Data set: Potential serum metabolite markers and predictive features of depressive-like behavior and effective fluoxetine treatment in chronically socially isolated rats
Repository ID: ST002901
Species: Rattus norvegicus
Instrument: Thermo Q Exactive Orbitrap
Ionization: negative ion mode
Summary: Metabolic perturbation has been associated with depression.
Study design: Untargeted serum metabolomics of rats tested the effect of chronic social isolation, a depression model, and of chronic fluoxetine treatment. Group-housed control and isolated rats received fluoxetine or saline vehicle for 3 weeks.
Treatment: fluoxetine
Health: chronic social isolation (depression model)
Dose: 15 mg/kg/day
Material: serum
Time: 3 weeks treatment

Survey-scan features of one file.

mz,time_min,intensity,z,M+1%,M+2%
657.2547,6.99,9.1e4,-,-,-
98.3983,6.99,5.6e4,-,-,-
459.0925,6.99,2.7e4,-,-,-
187.0983,6.99,1.4e4,-,-,-
149.0254,6.99,1.2e4,-,-,-
738.5086,7.04,1.5e5,1,59,-
752.5582,7.04,1.5e5,1,47,-
871.5347,7.04,1.5e5,1,49,-
724.5282,7.04,9.3e4,1,42,-
265.0928,7.04,9.2e4,-,-,-
780.5910,7.04,6.9e4,-,-,-
254.0724,7.04,4.9e4,-,-,-
165.0202,7.04,3.9e4,-,-,-
234.1348,7.04,3.4e4,-,-,-
194.0829,7.04,1.9e4,-,-,-
294.1791,7.04,1.8e4,-,-,-
233.1548,7.04,1.4e4,-,-,-
808.6209,7.04,1.4e4,-,-,-
742.5395,7.10,4.2e5,1,42,19
740.5233,7.10,1.1e5,-,-,-
89.0024,7.10,9.7e4,-,-,-
246.1097,7.10,9.6e4,-,-,-
507.2726,7.10,8.4e4,-,-,-
268.9971,7.10,6.9e4,-,-,-
276.0545,7.10,5.1e4,-,-,-
700.5294,7.10,3.5e4,1,45,-
782.5338,7.10,1.9e4,-,-,-
214.9844,7.10,1.5e4,-,-,-
98.9078,7.10,1.4e4,-,-,-
204.0408,7.10,1.4e4,-,-,-
287.0076,7.10,9.9e3,-,-,-
861.5503,7.16,5.8e5,1,47,16
263.0229,7.16,3.2e5,-,-,-
714.5083,7.16,2.1e5,1,43,-
762.5092,7.16,6.3e4,-,-,-
728.5594,7.16,4.9e4,-,-,-
847.5339,7.16,3.9e4,1,66,-
717.5275,7.16,3.1e4,-,-,-
756.5919,7.16,2.7e4,-,-,-
730.5743,7.16,2.5e4,-,-,-
270.0465,7.16,1.1e4,-,-,-
185.0229,7.21,4.4e4,-,-,-
873.5127,7.21,4.2e4,1,55,-
807.5034,7.21,1.7e4,-,-,-
212.0417,7.21,1.7e4,-,-,-
89.0494,7.21,1.3e4,-,-,-
258.0079,7.27,2.8e5,-,-,-
249.0074,7.27,1.4e5,-,-,-
195.0516,7.27,1.3e5,-,-,-
169.0185,7.27,6.0e4,-,-,-
157.0151,7.27,5.3e4,-,-,-
89.0392,7.27,3.3e4,-,-,-
161.0273,7.27,1.3e4,-,-,-
310.0964,7.32,4.1e5,1,13,4
94.9816,7.32,2.5e5,-,-,-
377.0699,7.32,2.4e5,-,-,-
248.0801,7.32,2.2e5,2,30,-
338.0881,7.32,2.1e5,-,-,-
220.9841,7.32,2.0e5,-,-,-
228.0102,7.32,1.8e5,-,-,-
497.1672,7.32,1.4e5,1,24,-
316.1100,7.32,8.4e4,-,-,-
768.5550,7.32,7.8e4,-,-,-
457.0266,7.32,7.1e4,-,-,-
373.0921,7.32,5.1e4,-,-,-
549.1611,7.32,4.6e4,-,-,-
93.0098,7.32,4.3e4,-,-,-
190.0552,7.32,3.7e4,-,-,-
362.0879,7.32,3.4e4,-,-,-
794.5702,7.32,2.8e4,-,-,-
311.0776,7.32,2.6e4,-,-,-
255.0877,7.32,2.5e4,-,-,-
283.0780,7.32,2.5e4,-,-,-
351.0566,7.32,2.3e4,-,-,-
175.0731,7.32,1.8e4,-,-,-
132.0677,7.32,1.5e4,-,-,-
138.8613,7.32,1.4e4,-,-,-
153.0315,7.32,1.2e4,-,-,-
269.9472,7.32,1.1e4,-,-,-
82.9464,7.32,1.1e4,-,-,-
264.0545,7.38,2.2e5,-,-,-
215.0334,7.38,1.0e5,-,-,-
136.8643,7.38,8.1e4,-,-,-
242.0520,7.38,6.4e4,-,-,-
186.0463,7.38,4.8e4,-,-,-
241.0725,7.38,4.6e4,-,-,-
189.8587,7.38,4.3e4,-,-,-
135.0311,7.38,4.2e4,-,-,-
322.0942,7.38,3.6e4,-,-,-
217.0300,7.38,3.4e4,-,-,-
157.0263,7.38,3.4e4,-,-,-
187.9426,7.38,2.6e4,-,-,-
165.9069,7.38,2.2e4,-,-,-
248.9218,7.38,2.0e4,-,-,-
256.0594,7.38,1.7e4,-,-,-
202.0728,7.38,1.4e4,-,-,-
383.0832,7.38,1.3e4,-,-,-
229.9525,7.38,1.3e4,-,-,-
203.0569,7.38,1.2e4,-,-,-
158.0469,7.38,9.0e3,-,-,-
132.8690,7.43,3.5e5,-,-,-
197.8085,7.43,2.7e5,-,-,-
195.8114,7.43,2.2e5,-,-,-
155.8752,7.43,2.0e5,-,-,-
134.8664,7.43,2.0e5,-,-,-
222.0809,7.43,1.9e5,-,-,-
164.0397,7.43,1.5e5,-,-,-
199.8056,7.43,1.3e5,-,-,-
157.8731,7.43,9.8e4,-,-,-
187.8616,7.43,6.4e4,-,-,-
477.1216,7.43,6.3e4,-,-,-
164.8369,7.43,5.2e4,-,-,-
257.8192,7.43,3.8e4,-,-,-
255.8222,7.43,3.7e4,-,-,-
166.0259,7.43,2.9e4,-,-,-
124.0085,7.43,1.9e4,-,-,-
171.0784,7.48,5.2e5,1,8,-
205.9970,7.48,2.9e5,-,-,-
187.0426,7.48,2.9e5,1,5,-
199.9973,7.48,2.4e5,-,-,-
231.9318,7.48,1.6e5,-,-,-
178.8813,7.48,1.5e5,-,-,-
431.0981,7.48,1.5e5,-,-,-
430.0269,7.48,1.2e5,-,-,-
808.5137,7.48,1.1e5,1,51,-
418.0271,7.48,1.0e5,-,-,-
276.1449,7.48,9.8e4,-,-,-
333.0431,7.48,8.7e4,-,-,-
168.9820,7.48,7.7e4,-,-,-
413.0003,7.48,6.9e4,-,-,-
188.0935,7.48,6.4e4,-,-,-
144.1040,7.48,4.0e4,-,-,-
342.0497,7.48,4.0e4,-,-,-
269.0877,7.48,3.7e4,-,-,-
157.0123,7.48,3.4e4,-,-,-
352.9512,7.48,3.4e4,-,-,-
221.0127,7.48,2.9e4,-,-,-
127.0889,7.48,2.3e4,-,-,-
189.9323,7.48,2.1e4,-,-,-
110.0261,7.48,1.5e4,-,-,-
102.9499,7.48,1.2e4,-,-,-
826.5590,7.48,1.2e4,-,-,-
412.9641,7.54,4.7e5,1,18,9
206.9769,7.54,4.4e5,-,-,-
166.0010,7.54,4.3e5,2,14,-
429.0825,7.54,2.5e5,-,-,-
252.0429,7.54,2.0e5,-,-,-
333.0074,7.54,1.7e5,-,-,-
206.7897,7.54,1.7e5,-,-,-
419.1346,7.54,1.2e5,-,-,-
208.7868,7.54,9.4e4,-,-,-
288.6196,7.54,8.3e4,-,-,-
411.1270,7.54,4.5e4,-,-,-
287.6115,7.54,4.3e4,-,-,-
290.0338,7.54,4.0e4,-,-,-
144.9605,7.54,2.3e4,-,-,-
180.0604,7.54,1.6e4,-,-,-
285.7075,7.59,5.9e5,-,-,-
92.0351,7.59,5.2e5,-,-,-
250.7389,7.59,5.1e5,-,-,-
252.7367,7.59,3.7e5,-,-,-
283.7098,7.59,2.5e5,-,-,-
267.0735,7.59,2.4e5,-,-,-
248.7410,7.59,2.4e5,-,-,-
338.0880,7.59,1.8e5,-,-,-
71.0139,7.59,1.6e5,-,-,-
201.8224,7.59,1.5e5,-,-,-
786.5292,7.59,1.2e5,-,-,-
199.8243,7.59,9.9e4,-,-,-
206.9868,7.59,7.0e4,-,-,-
162.0418,7.59,6.4e4,-,-,-
150.9989,7.59,5.2e4,-,-,-
93.0100,7.59,5.1e4,-,-,-
788.5443,7.59,4.6e4,-,-,-
435.2513,7.59,4.0e4,-,-,-
122.0009,7.59,2.7e4,-,-,-
121.0056,7.59,2.3e4,-,-,-
118.0172,7.59,1.9e4,-,-,-
196.0292,7.65,3.0e5,-,-,-
258.9820,7.65,2.8e5,-,-,-
260.9801,7.65,2.7e5,1,9,-
433.2358,7.65,2.6e5,1,26,-
252.0548,7.65,1.7e5,-,-,-
288.9749,7.65,1.5e5,-,-,-
392.0204,7.65,1.4e5,-,-,-
126.0321,7.65,1.0e5,-,-,-
306.6780,7.65,9.8e4,-,-,-
345.0189,7.65,9.6e4,-,-,-
161.0101,7.65,9.2e4,-,-,-
303.7860,7.65,8.8e4,-,-,-
265.0927,7.65,8.2e4,-,-,-
267.8503,7.65,7.5e4,-,-,-
369.6134,7.65,7.4e4,-,-,-
265.8521,7.65,6.7e4,-,-,-
228.9719,7.65,6.2e4,-,-,-
305.7838,7.65,5.4e4,-,-,-
215.7699,7.65,4.5e4,-,-,-
308.6759,7.65,4.2e4,-,-,-
309.1109,7.65,3.0e4,-,-,-
294.0651,7.65,3.0e4,-,-,-
